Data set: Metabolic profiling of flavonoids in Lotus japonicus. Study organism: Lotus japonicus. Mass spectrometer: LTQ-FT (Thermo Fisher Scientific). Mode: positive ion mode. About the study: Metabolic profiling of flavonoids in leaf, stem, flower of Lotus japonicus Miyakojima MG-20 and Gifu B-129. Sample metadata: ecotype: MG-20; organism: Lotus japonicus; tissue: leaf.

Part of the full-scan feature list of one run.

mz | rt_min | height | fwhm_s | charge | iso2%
1100.9354 | 45.85 | 7.2e3 | 9 | - | -
309.9974 | 45.87 | 1.7e4 | 5 | - | -
1063.2485 | 45.87 | 8.9e3 | 21 | - | -
1232.8431 | 45.87 | 8.8e3 | 7 | - | -
1063.0050 | 45.87 | 6.3e3 | 9 | - | -
871.3362 | 45.87 | 6.1e3 | 12 | - | -
1284.2548 | 45.88 | 1.3e4 | 12 | - | -
1237.5837 | 45.88 | 7.4e3 | 16 | - | -
235.1803 | 45.90 | 2.5e4 | 12 | - | -
308.0005 | 45.90 | 2.0e4 | 12 | - | -
1185.6218 | 45.90 | 1.5e4 | 11 | - | -
646.2914 | 45.90 | 7.5e3 | 9 | - | -
1088.4988 | 45.90 | 7.3e3 | 6 | - | -
753.3900 | 45.90 | 6.2e3 | 10 | - | -
871.1367 | 45.92 | 1.1e4 | 13 | - | -
1187.5458 | 45.94 | 1.0e4 | 7 | - | -
1284.4250 | 45.94 | 9.8e3 | 8 | - | -
1400.6847 | 45.94 | 6.6e3 | 11 | - | -
1062.9361 | 45.95 | 1.2e4 | 4 | - | -
771.4007 | 45.95 | 6.9e3 | 12 | - | -
1100.9670 | 45.95 | 6.5e3 | 6 | - | -
1232.9673 | 45.97 | 1.5e4 | 21 | - | -
1284.1742 | 45.97 | 1.3e4 | 7 | - | -
1232.8054 | 45.97 | 7.1e3 | 17 | - | -
309.9975 | 45.99 | 2.0e4 | 19 | 1 | -
1284.2150 | 45.99 | 1.3e4 | 10 | - | -
1284.5023 | 45.99 | 1.0e4 | 5 | - | -
1185.7726 | 45.99 | 9.5e3 | 17 | - | -
1233.0423 | 46.01 | 1.7e4 | 16 | - | -
649.2864 | 46.01 | 8.7e3 | 12 | - | -
1284.1305 | 46.02 | 6.8e3 | 8 | - | -
561.8307 | 46.02 | 6.7e3 | 26 | - | -
1400.9100 | 46.02 | 6.3e3 | 8 | - | -
1185.4274 | 46.04 | 8.8e3 | 8 | - | -
249.2059 | 46.06 | 1.9e4 | 11 | - | -
308.0005 | 46.06 | 1.9e4 | 15 | - | -
1185.5423 | 46.06 | 1.1e4 | 11 | - | -
1063.1796 | 46.06 | 8.2e3 | 13 | - | -
1185.8072 | 46.06 | 7.2e3 | 7 | - | -
1284.4220 | 46.07 | 1.5e4 | 9 | - | -
1340.0052 | 46.07 | 1.1e4 | 10 | - | -
847.4061 | 46.07 | 7.8e3 | 8 | - | -
1101.2940 | 46.07 | 6.2e3 | 10 | - | -
1141.5622 | 46.09 | 1.6e4 | 5 | - | -
1101.0407 | 46.09 | 1.4e4 | 14 | - | -
1185.6591 | 46.09 | 9.3e3 | 9 | - | -
1141.6335 | 46.09 | 8.8e3 | 8 | - | -
235.1803 | 46.11 | 2.6e4 | 13 | - | -
1261.5829 | 46.11 | 1.2e4 | 16 | 1 | -
1245.5879 | 46.11 | 1.0e4 | 8 | 1 | -
1101.0764 | 46.11 | 8.4e3 | 5 | - | -
1340.3528 | 46.11 | 8.3e3 | 14 | - | -
953.4726 | 46.11 | 8.2e3 | 5 | 1 | -
665.2814 | 46.11 | 6.4e3 | 18 | - | -
1233.0056 | 46.12 | 1.0e4 | 9 | - | -
1141.8572 | 46.12 | 7.0e3 | 12 | - | -
1340.1790 | 46.14 | 1.2e4 | 9 | - | -
452.1914 | 46.14 | 1.0e4 | 17 | - | -
971.4433 | 46.16 | 2.4e4 | 8 | 1 | 14
1185.8147 | 46.16 | 1.1e4 | 7 | - | -
249.2058 | 46.26 | 2.1e4 | 9 | - | -
1100.9703 | 46.26 | 9.8e3 | 5 | - | -
631.2953 | 46.26 | 7.1e3 | 10 | 2 | -
786.4114 | 46.28 | 6.1e3 | 9 | - | -
1185.6194 | 46.33 | 7.5e3 | 9 | - | -
1340.2686 | 46.33 | 7.3e3 | 6 | - | -
311.9945 | 46.33 | 6.6e3 | 23 | - | -
1127.6881 | 46.34 | 8.5e3 | 6 | - | -
397.1467 | 46.34 | 7.0e3 | 10 | - | -
308.0004 | 46.38 | 1.7e4 | 8 | - | -
392.1914 | 46.38 | 8.3e3 | 11 | - | -
1233.0019 | 46.41 | 8.9e3 | 11 | - | -
562.3412 | 46.44 | 1.2e4 | 522 | - | -
1340.2629 | 46.44 | 6.1e3 | 8 | - | -
308.0005 | 46.46 | 1.9e4 | 26 | 1 | 103
1340.0928 | 46.46 | 8.7e3 | 6 | - | -
1233.1259 | 46.48 | 7.6e3 | 15 | - | -
405.4587 | 46.48 | 7.2e3 | 70 | - | -
311.9945 | 46.48 | 6.9e3 | 20 | - | -
1339.9616 | 46.48 | 6.2e3 | 6 | - | -
1141.7463 | 46.49 | 1.1e4 | 13 | - | -
825.4217 | 46.49 | 8.8e3 | 7 | - | -
858.2804 | 46.51 | 9.7e3 | 14 | 1 | -
1185.5395 | 46.51 | 9.7e3 | 5 | - | -
1101.1470 | 46.51 | 6.2e3 | 10 | - | -
1284.3341 | 46.56 | 7.5e3 | 5 | - | -
1337.6353 | 46.56 | 6.2e3 | 10 | - | -
1101.0758 | 46.58 | 8.1e3 | 9 | - | -
235.1803 | 46.60 | 2.4e4 | 7 | - | -
236.1836 | 46.60 | 7.2e3 | 24 | - | -
378.0299 | 46.60 | 6.9e3 | 13 | - | -
562.3328 | 46.60 | 6.1e3 | 86 | - | -
249.2058 | 46.61 | 2.1e4 | 15 | 1 | -
934.3324 | 46.61 | 9.6e3 | 9 | 1 | -
1185.7755 | 46.61 | 8.7e3 | 12 | - | -
771.4003 | 46.63 | 1.8e4 | 10 | 1 | -
667.2968 | 46.63 | 8.6e3 | 12 | - | -
753.3902 | 46.63 | 7.4e3 | 12 | - | -
793.3823 | 46.63 | 7.2e3 | 11 | - | -
1185.6596 | 46.64 | 1.0e4 | 26 | - | -
494.2283 | 46.64 | 1.0e4 | 9 | - | -
1119.7246 | 46.64 | 9.0e3 | 315 | - | -
405.2076 | 46.64 | 8.7e3 | 35 | - | -
336.6426 | 46.64 | 7.6e3 | 8 | - | -
1063.0743 | 46.64 | 6.8e3 | 15 | - | -
325.6485 | 46.66 | 2.5e4 | 9 | 2 | -
689.2491 | 46.66 | 2.4e4 | 9 | 1 | -
705.2215 | 46.66 | 2.3e4 | 9 | 1 | -
713.2155 | 46.66 | 2.3e4 | 11 | 1 | 55
217.1027 | 46.66 | 1.4e4 | 7 | 3 | -
1301.5963 | 46.66 | 1.2e4 | 6 | 1 | -
695.2662 | 46.66 | 1.1e4 | 11 | 1 | -
217.1018 | 46.66 | 1.0e4 | 10 | 3 | -
670.2756 | 46.66 | 1.0e4 | 9 | 2 | -
217.1003 | 46.66 | 1.0e4 | 9 | 3 | -
1105.5776 | 46.66 | 7.3e3 | 9 | 1 | -
717.2106 | 46.66 | 7.2e3 | 10 | - | -
791.3669 | 46.66 | 6.8e3 | 7 | - | -
786.4110 | 46.66 | 6.1e3 | 11 | - | -
1133.3456 | 46.68 | 1.1e4 | 8 | 1 | -
704.2133 | 46.68 | 8.4e3 | 11 | - | -
365.6414 | 46.68 | 7.8e3 | 11 | - | -
619.2757 | 46.68 | 6.4e3 | 9 | - | -
249.2058 | 46.69 | 2.0e4 | 6 | - | -
1128.3904 | 46.71 | 1.7e4 | 10 | 1 | 22
976.3986 | 46.71 | 1.1e4 | 9 | - | -
1185.4298 | 46.71 | 8.0e3 | 7 | - | -
971.4432 | 46.71 | 6.8e3 | 8 | 1 | -
1119.5569 | 46.73 | 1.7e4 | 7 | 1 | -
1232.8048 | 46.73 | 8.9e3 | 11 | - | -
304.6420 | 46.73 | 6.8e3 | 8 | - | -
1284.2161 | 46.74 | 1.4e4 | 11 | - | -
1185.5815 | 46.76 | 7.9e3 | 23 | - | -
1185.5066 | 46.76 | 6.4e3 | 9 | - | -
304.6405 | 46.78 | 9.5e3 | 45 | - | -
309.9975 | 46.80 | 1.9e4 | 9 | - | -
1185.6213 | 46.80 | 9.1e3 | 19 | - | -
311.9946 | 46.80 | 6.6e3 | 14 | - | -
235.1803 | 46.81 | 2.6e4 | 10 | - | -
249.2059 | 46.81 | 1.9e4 | 13 | - | -
561.8309 | 46.81 | 7.7e3 | 223 | 2 | -
1284.5453 | 46.81 | 7.2e3 | 11 | - | -
1233.1245 | 46.85 | 7.0e3 | 14 | - | -
1233.0431 | 46.85 | 6.8e3 | 6 | - | -
308.0004 | 46.91 | 1.8e4 | 9 | - | -
309.9974 | 46.93 | 1.8e4 | 9 | - | -
596.2546 | 46.96 | 8.0e3 | 10 | - | -
1128.3900 | 46.98 | 2.5e4 | 10 | 1 | 21
1133.3455 | 46.98 | 1.1e4 | 10 | 1 | 29
667.7171 | 47.00 | 1.1e4 | 9 | 3 | -
620.2183 | 47.00 | 8.3e3 | 7 | 1 | -
249.2058 | 47.03 | 1.8e4 | 11 | 1 | -
1185.5827 | 47.03 | 8.2e3 | 7 | - | -
405.2101 | 47.03 | 6.9e3 | 25 | 2 | -
405.4585 | 47.05 | 6.8e3 | 25 | - | -
308.0005 | 47.10 | 2.0e4 | 22 | - | -
1119.5567 | 47.10 | 1.4e4 | 8 | 1 | 28
309.9975 | 47.12 | 1.8e4 | 9 | - | -
1233.0058 | 47.14 | 1.0e4 | 12 | - | -
1284.2968 | 47.17 | 6.9e3 | 10 | - | -
665.2814 | 47.17 | 6.3e3 | 21 | - | -
1101.0769 | 47.17 | 6.2e3 | 8 | - | -
249.2058 | 47.19 | 1.8e4 | 5 | - | -
563.1029 | 47.24 | 2.3e4 | 10 | 1 | -
309.9975 | 47.26 | 1.6e4 | 5 | - | -
377.0413 | 47.27 | 7.5e3 | 81 | - | -
304.6421 | 47.27 | 6.9e3 | 11 | - | -
1284.1745 | 47.31 | 1.0e4 | 11 | - | -
712.3148 | 47.31 | 7.6e3 | 9 | - | -
249.2058 | 47.33 | 1.8e4 | 9 | - | -
844.3565 | 47.33 | 1.3e4 | 11 | 1 | -
849.4222 | 47.33 | 1.1e4 | 9 | 1 | -
839.4012 | 47.33 | 1.1e4 | 9 | 1 | -
405.2077 | 47.33 | 9.0e3 | 60 | 2 | -
642.2389 | 47.38 | 1.8e4 | 10 | 1 | -
647.1944 | 47.38 | 7.3e3 | 9 | - | -
304.6405 | 47.40 | 9.5e3 | 37 | - | -
625.2126 | 47.40 | 6.5e3 | 7 | - | -
309.9975 | 47.41 | 1.9e4 | 9 | - | -
311.9945 | 47.41 | 6.8e3 | 17 | - | -
376.0334 | 47.43 | 6.2e3 | 11 | - | -
309.9974 | 47.50 | 1.8e4 | 8 | 1 | -
771.4003 | 47.52 | 2.5e4 | 11 | 1 | 14
533.0924 | 47.54 | 1.9e4 | 12 | 1 | -
1185.4670 | 47.54 | 6.4e3 | 8 | - | -
638.2074 | 47.57 | 1.1e4 | 10 | 1 | -
308.0004 | 47.59 | 1.8e4 | 18 | - | -
643.1630 | 47.59 | 7.0e3 | 10 | - | -
621.1812 | 47.60 | 9.3e3 | 10 | - | -
304.6406 | 47.64 | 9.3e3 | 12 | - | -
309.9975 | 47.66 | 1.7e4 | 6 | - | -
868.4159 | 47.71 | 7.7e3 | 7 | 1 | -
900.4063 | 47.73 | 6.6e3 | 9 | 1 | -
769.3849 | 47.73 | 6.2e3 | 15 | - | -
994.3783 | 47.83 | 1.1e4 | 8 | 1 | -
497.6935 | 47.83 | 1.1e4 | 7 | 2 | -
633.2915 | 47.85 | 7.1e3 | 10 | 1 | -
377.0413 | 47.85 | 6.8e3 | 70 | - | -
1102.6563 | 47.85 | 6.6e3 | 4 | - | -
249.2058 | 47.86 | 1.9e4 | 19 | 1 | -
